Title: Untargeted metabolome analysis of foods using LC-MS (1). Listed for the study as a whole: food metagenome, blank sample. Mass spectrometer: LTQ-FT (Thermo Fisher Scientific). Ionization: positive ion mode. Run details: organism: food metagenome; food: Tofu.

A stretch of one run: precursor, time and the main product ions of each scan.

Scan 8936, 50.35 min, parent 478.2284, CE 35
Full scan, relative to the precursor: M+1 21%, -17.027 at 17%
443.0130 100
442.2610 15
425.1474 50
424.4920 9
407.2152 37
389.0829 4
381.2945 12
363.1270 5
321.0365 8
303.2519 13
285.0606 3
262.8783 4
248.8816 55
230.9389 33
212.9099 5
195.0711 63
176.9092 8

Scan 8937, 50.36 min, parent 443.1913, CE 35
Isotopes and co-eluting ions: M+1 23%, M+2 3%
426.2481 3
425.4100 100
424.7286 79
414.3672 3
407.2268 24
397.1850 6
389.4193 6
381.2280 18
366.4293 10
363.1493 4
352.8667 13
339.3412 5
320.8080 4
303.1878 6
289.1701 4
285.2941 5
260.9853 3
248.7994 21
230.9546 23
203.1476 4
195.1705 6
182.8834 14

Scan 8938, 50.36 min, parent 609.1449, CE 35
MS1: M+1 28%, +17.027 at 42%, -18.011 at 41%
601.0734 25
591.3875 100
590.3508 14
578.0270 5
576.1089 11
573.1691 38
568.0501 11
564.5859 4
544.3063 6
512.4048 5
511.5540 12
503.3987 4
485.4558 14
454.3058 47
452.7236 15
443.8396 5
436.2449 63
393.1920 4
374.2796 5
353.3100 6
350.7391 5
303.3671 5

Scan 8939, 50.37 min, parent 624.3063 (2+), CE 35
960.0624 12
940.1401 20
938.6536 14
763.3715 11
717.0759 26
702.4477 25
607.4017 27
600.1434 22
589.4205 10
565.9097 13
552.5145 12
551.5403 60
543.6815 55
539.2951 13
520.9405 11
470.5397 100
454.6785 11
380.5746 13
376.4377 11
361.3353 11
345.0276 10
274.6324 10

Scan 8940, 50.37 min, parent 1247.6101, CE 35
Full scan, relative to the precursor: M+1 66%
1230.3730 100
1110.2625 12
1092.6045 12
1090.9452 23
1028.6771 20
1022.0170 13
1014.2083 15
924.4930 18
633.0474 19
622.2395 38
612.6508 23
429.2393 25

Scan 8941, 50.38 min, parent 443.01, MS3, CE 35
425.0760 100
407.1573 47
371.0713 10
362.9857 8
321.1080 6
303.0523 9
249.0586 3
241.1090 4
231.3019 11
194.9535 4
156.2422 8

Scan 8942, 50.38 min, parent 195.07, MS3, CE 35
177.0115 92
159.1143 5
153.0466 11
148.9510 6
138.9758 9
135.0735 100
133.0372 13
124.9558 16

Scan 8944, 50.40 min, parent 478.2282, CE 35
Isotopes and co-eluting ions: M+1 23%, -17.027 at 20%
442.9807 100
442.1682 15
425.0577 61
424.1718 7
407.1994 36
389.0501 4
381.2850 14
363.2314 5
321.0874 10
303.2167 11
285.2063 6
249.0496 58
230.9473 38
212.9917 8
195.0951 71
177.1767 5

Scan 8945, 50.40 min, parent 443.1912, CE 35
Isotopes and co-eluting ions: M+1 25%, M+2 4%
434.7982 6
425.0909 100
407.2292 41
381.3660 7
339.2278 4
303.1380 9
248.8650 35
230.9651 16
194.9630 9
182.8972 3

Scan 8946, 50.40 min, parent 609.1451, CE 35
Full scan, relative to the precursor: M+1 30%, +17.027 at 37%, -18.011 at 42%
591.2824 100
590.1635 9
577.6322 9
576.1916 23
573.1914 39
571.9363 14
568.1798 10
565.6736 5
562.7756 5
520.1376 7
485.4264 14
473.2977 10
454.1751 43
452.2119 7
436.1981 64
432.3896 12
415.2918 5
410.9327 5
383.8489 5
350.7789 5
342.8646 7
312.9762 5

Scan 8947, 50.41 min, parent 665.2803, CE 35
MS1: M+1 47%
648.2644 40
647.2675 61
633.2549 30
629.3511 100
616.2505 5
615.1661 5
611.4788 5
605.3431 50
597.2572 24
573.2841 7
510.3885 22
508.3943 9
496.2868 8
494.2559 6
489.1663 8
478.4322 5
465.3823 7
464.0111 6
458.3820 5
450.2535 4
369.1850 5
319.1383 4

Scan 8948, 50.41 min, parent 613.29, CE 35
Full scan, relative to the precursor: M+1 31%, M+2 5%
595.5231 44
594.7140 29
589.6418 32
585.2240 12
581.3666 45
580.2485 34
577.2756 6
572.0312 100
553.9354 18
531.8030 7
519.6739 10
515.2347 8
480.8843 9
468.1653 14
427.9406 38
396.9567 7
386.9854 48
384.4030 7
359.9570 30
342.1249 32
290.1957 5
207.1719 10

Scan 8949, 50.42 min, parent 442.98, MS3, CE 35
425.1675 85
407.1794 100
402.7733 7
381.1925 22
363.1877 30
321.0885 7
303.2408 6
260.8879 4
249.1523 17
245.1903 10
203.0157 7
161.0545 8

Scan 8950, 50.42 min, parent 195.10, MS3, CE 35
177.0528 76
153.1409 7
149.1014 7
138.9391 11
135.0700 100
132.9323 10
92.9371 4

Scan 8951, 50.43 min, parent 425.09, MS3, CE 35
407.1160 91
397.6393 6
381.3102 100
367.3836 3
355.2942 20
285.1345 4
263.0929 8
252.8730 3
243.2515 4
231.2607 3
224.7642 16
217.2901 15
213.1517 12
194.9676 7
134.8376 6

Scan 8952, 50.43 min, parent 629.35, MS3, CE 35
611.3317 34
597.3436 94
579.4020 14
490.3099 57
489.1860 100
458.2704 17
457.3842 3
301.3383 8

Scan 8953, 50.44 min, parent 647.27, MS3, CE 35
629.3005 62
617.5556 6
616.3395 26
615.2050 63
614.3766 12
603.7310 4
597.5067 5
571.5093 12
536.2817 6
523.4838 6
509.3818 8
508.3430 72
507.2567 100
506.2843 34
505.1643 4
489.2892 3
487.9138 4
475.3223 7
458.3909 6
388.3463 10
300.9716 5
296.8939 5

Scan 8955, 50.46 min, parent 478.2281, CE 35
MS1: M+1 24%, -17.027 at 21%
442.9253 100
425.1226 47
424.5132 12
407.1461 31
381.1848 11
363.1702 3
320.9769 9
303.1967 11
285.0896 4
248.8919 51
230.8698 33
212.9196 6
195.1053 55
177.0703 4

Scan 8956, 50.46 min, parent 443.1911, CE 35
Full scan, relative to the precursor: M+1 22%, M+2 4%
425.1586 100
407.2232 23
399.2787 4
389.0935 9
381.3037 7
363.3344 3
303.1759 4
285.1554 4
248.8959 26
231.1021 11
213.0213 3
195.0555 7

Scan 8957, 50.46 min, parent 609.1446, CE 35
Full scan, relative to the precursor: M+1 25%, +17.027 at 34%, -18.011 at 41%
591.3455 100
577.0375 9
576.0814 17
573.3880 16
572.4917 9
522.6929 11
520.2998 25
517.0748 9
479.4318 8
458.4318 10
457.2789 9
454.4255 12
452.4163 20
451.5471 13
436.3492 42
431.8665 16
414.4039 16
397.4023 12
393.2117 9
303.0587 30
251.1184 11
181.0350 9

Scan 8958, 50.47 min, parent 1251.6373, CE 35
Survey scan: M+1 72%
1148.5195 100
943.5863 20
627.6810 16

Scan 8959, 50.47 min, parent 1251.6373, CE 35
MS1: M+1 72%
1234.8044 16
1190.8511 12
1167.1454 100
1073.5120 55
895.7157 14
872.3828 28
749.6135 38
583.9351 43
486.8303 22

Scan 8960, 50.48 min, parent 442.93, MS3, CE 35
425.1070 100
407.0576 28
389.0630 9
381.2523 27
345.1373 7
339.3239 14
321.2996 14
303.2162 5
291.3714 8
249.1083 27
193.2161 4

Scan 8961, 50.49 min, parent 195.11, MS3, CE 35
177.0428 100
159.0606 4
149.1438 11
139.0737 19
135.0544 93
133.0809 13
124.9572 6

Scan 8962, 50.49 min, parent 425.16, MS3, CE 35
407.3090 100
397.7440 11
388.9626 4
381.2104 69
341.0696 5
339.0467 4
335.2565 6
267.3719 5
235.1419 4
231.0669 10
225.2471 3
213.0656 25
187.0873 7
165.2572 12

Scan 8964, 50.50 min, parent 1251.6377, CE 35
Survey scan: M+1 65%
946.1569 44
941.1096 100
940.0894 47
915.1427 52
410.2338 39

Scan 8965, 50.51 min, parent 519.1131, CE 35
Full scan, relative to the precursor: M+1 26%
433.1484 6
271.0986 100

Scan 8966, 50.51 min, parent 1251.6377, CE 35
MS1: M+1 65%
1228.7502 59
1199.4600 58
1038.1899 34
999.5452 100
614.6445 24
541.4228 70

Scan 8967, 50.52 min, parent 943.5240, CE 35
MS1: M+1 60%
918.4153 41
901.3293 36
900.3448 23
899.3423 42
890.9350 100
857.3365 20
833.4407 31
814.4551 41
803.0422 55
797.2755 33
791.9683 70
781.5840 18
780.3336 24
724.7176 19
713.2635 36
695.4479 18
692.5934 21
599.3890 21
562.3851 20
439.5101 18
383.0486 33
261.1782 76

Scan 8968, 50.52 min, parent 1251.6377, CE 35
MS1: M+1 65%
1215.1370 100
1209.5057 68
1129.0518 45
1010.4308 18
977.2871 29
895.2040 19
786.6385 98
672.5602 21
668.2156 31
589.4158 21

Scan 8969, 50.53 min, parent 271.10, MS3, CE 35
253.1169 33
243.1732 47
229.2832 9
227.2484 4
225.1322 5
215.0743 100
203.0693 5
197.0961 6
187.0840 5
159.1415 7
153.0013 44
148.9827 48
144.9527 8
133.0425 5
121.1600 3

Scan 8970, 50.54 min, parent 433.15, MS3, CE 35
427.8435 3
271.0437 100

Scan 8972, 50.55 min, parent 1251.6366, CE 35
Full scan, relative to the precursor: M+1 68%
1087.3425 80
983.1691 100
860.4436 24
767.7856 71
749.4301 16
440.9725 30

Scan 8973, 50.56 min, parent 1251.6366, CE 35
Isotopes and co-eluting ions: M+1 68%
1164.7046 100
1081.2803 41
991.0485 45
827.7144 7
765.9000 44
507.2142 6

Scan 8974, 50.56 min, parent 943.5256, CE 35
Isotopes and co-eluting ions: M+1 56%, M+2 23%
926.3628 22
925.4808 96
917.8813 10
889.3005 10
884.1512 71
800.3837 16
797.1456 100
764.1686 53
762.9164 11
730.7363 19
654.9974 50
654.1973 12
619.5480 28
613.2344 31
603.7943 29
599.3439 27
558.9911 19
517.5239 24
441.4108 24
362.2909 28
337.3409 56

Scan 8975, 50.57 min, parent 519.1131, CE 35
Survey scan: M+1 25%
433.0350 7
271.0934 100

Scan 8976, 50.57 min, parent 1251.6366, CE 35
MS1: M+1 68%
1235.3624 24
1218.2549 20
1207.0100 62
1198.2859 13
1165.2103 67
1152.7246 13
1077.4812 24
1003.0928 42
988.5658 100
950.8834 28
904.1405 19
894.8247 16
871.0093 20
802.6437 23
611.6765 11

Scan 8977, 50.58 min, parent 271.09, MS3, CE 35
253.1605 17
243.1216 55
229.0670 3
225.0440 13
215.0439 100
202.7912 3
199.2475 3
197.0140 6
186.9428 4
172.9653 3
159.0804 6
152.8638 57
148.9333 39
145.0211 10

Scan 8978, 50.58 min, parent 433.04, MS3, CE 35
271.0587 100

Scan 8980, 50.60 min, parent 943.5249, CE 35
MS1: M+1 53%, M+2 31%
927.0508 51
925.5844 13
924.6509 12
911.3840 9
874.6808 14
856.1194 10
779.5445 100
763.2725 25
685.0012 8
667.5607 8
605.4998 27
587.1358 20
441.3282 6
365.0710 14
299.0292 16
281.1339 27

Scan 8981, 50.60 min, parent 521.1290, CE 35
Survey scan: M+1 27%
503.0687 100
485.0376 46
467.2516 7
434.0601 3
383.1489 6
381.1497 24
339.1985 11
315.0875 29
297.1407 14
273.0582 54
272.0756 24
271.1019 19
195.0159 5

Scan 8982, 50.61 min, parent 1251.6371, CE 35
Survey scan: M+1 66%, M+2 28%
1167.0581 18
1154.8424 100
911.2079 46

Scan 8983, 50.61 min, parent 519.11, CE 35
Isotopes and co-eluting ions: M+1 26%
433.0940 7
271.0656 100

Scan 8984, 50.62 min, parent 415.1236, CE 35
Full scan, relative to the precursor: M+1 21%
355.3858 3
289.0598 100
270.8616 20
229.0119 10
211.1358 6
181.1183 41

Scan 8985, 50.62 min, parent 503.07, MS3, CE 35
485.0825 100
467.1838 15
441.0439 8
423.3630 5
417.2654 5
399.0487 5
383.1113 12
381.1963 58
365.1365 14
363.2064 17
339.1390 45
297.1790 43

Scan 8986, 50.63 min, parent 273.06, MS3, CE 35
255.1742 7
231.1716 15
189.0595 4
179.1203 7
152.9478 100
146.9044 90
123.0756 3
118.9924 5

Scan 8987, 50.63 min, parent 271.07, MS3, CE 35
253.1387 27
243.1257 33
229.0865 6
225.1428 12
215.1084 100
203.1162 4
196.9638 5
187.0517 4
159.0495 14
152.9868 51
148.9410 36
145.0483 9

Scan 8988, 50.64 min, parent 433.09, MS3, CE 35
271.1368 100
234.8378 4

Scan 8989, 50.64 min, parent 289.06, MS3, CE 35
270.8168 31
229.0348 100
210.9798 7
168.9076 23
109.0074 9

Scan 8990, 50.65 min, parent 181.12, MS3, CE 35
152.9826 100
124.9637 7
66.9954 5

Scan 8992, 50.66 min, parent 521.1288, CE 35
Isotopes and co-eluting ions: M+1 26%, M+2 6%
503.0977 100
485.0757 45
467.0541 5
383.1694 8
381.1827 26
339.1834 14
315.0750 34
297.2205 14
273.1053 48
272.1177 7
271.1541 8
195.0406 4

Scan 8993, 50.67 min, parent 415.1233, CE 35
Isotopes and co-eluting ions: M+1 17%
289.0510 100
270.7363 23
229.0934 10
210.9251 10
181.0558 64

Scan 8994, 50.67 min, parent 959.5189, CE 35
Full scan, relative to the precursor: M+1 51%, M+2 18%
903.5280 100
899.1636 30
857.0972 27
844.3839 18
797.4233 23
794.9998 8
671.0448 41
624.8046 17
617.4272 18
599.2054 14
474.3743 7
441.1617 8
423.3680 18

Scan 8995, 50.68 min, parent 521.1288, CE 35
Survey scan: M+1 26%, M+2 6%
504.1201 100
503.4907 19
486.1827 45
485.1224 5
468.0961 6
442.1115 3
384.1459 8
383.1481 3
382.1436 25
381.3223 8
340.3033 10
339.2271 3
316.1479 28
315.0724 12
298.1748 9
297.1585 4
274.1868 35
273.1050 27
196.0625 3

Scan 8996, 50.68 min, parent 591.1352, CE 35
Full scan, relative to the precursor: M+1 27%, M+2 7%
581.2786 5
573.2576 16
572.3176 38
568.8064 5
552.6697 7
549.8012 7
545.3278 22
542.2211 4
531.0981 7
505.2331 4
499.1342 14
485.2102 4
467.3568 8
440.3292 7
436.3447 4
397.2051 11
393.3890 10
357.1208 6
356.0708 5
207.0370 17
181.0971 50
177.0162 100

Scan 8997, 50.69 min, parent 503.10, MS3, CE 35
485.1111 100
467.2117 18
440.9860 4
423.0875 6
417.0775 7
399.1171 7
383.1278 15
381.1224 47
365.0876 16
363.1499 7
339.1479 36
321.0688 4
297.1623 52
261.0281 5
235.2102 3

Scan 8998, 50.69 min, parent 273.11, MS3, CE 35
231.1413 9
188.9734 10
179.0632 7
153.0030 100
146.9392 86

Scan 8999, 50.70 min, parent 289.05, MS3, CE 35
270.8257 56
270.1401 75
228.9356 100
210.7908 70
187.0159 18
180.6992 10
169.0695 84
158.0950 25

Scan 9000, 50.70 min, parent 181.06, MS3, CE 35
152.9949 100
124.9928 5

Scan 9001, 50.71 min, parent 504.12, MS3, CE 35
486.1043 100
468.0714 18
423.8268 13
418.2528 6
400.2623 10
384.1705 16
383.2315 9
382.1911 67
381.1292 9
366.2131 7
365.2058 4
364.4602 17
363.6858 6
340.2125 41
339.0584 12
298.2395 40
297.0985 19
219.0688 4

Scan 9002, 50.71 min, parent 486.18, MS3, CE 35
468.5795 5
467.9201 15
423.9762 4
382.1312 100
381.0973 16
366.0830 16
365.0361 14
346.8951 7
340.1778 15
261.0701 3

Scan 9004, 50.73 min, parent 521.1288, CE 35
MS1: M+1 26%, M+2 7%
503.0809 100
485.0735 44
467.0630 5
383.1702 9
381.1254 30
363.1584 3
339.1517 13
315.1022 39
297.1214 14
273.1083 60
272.0972 9
271.1341 6
195.0572 5

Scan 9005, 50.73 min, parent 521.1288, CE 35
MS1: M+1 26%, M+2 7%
504.0876 100
486.1589 37
468.1374 4
384.1777 5
382.2386 19
340.2428 8
339.3065 4
316.2081 21
315.1159 14
298.1674 6
297.1145 5
274.1407 28
273.0804 34
194.9602 4
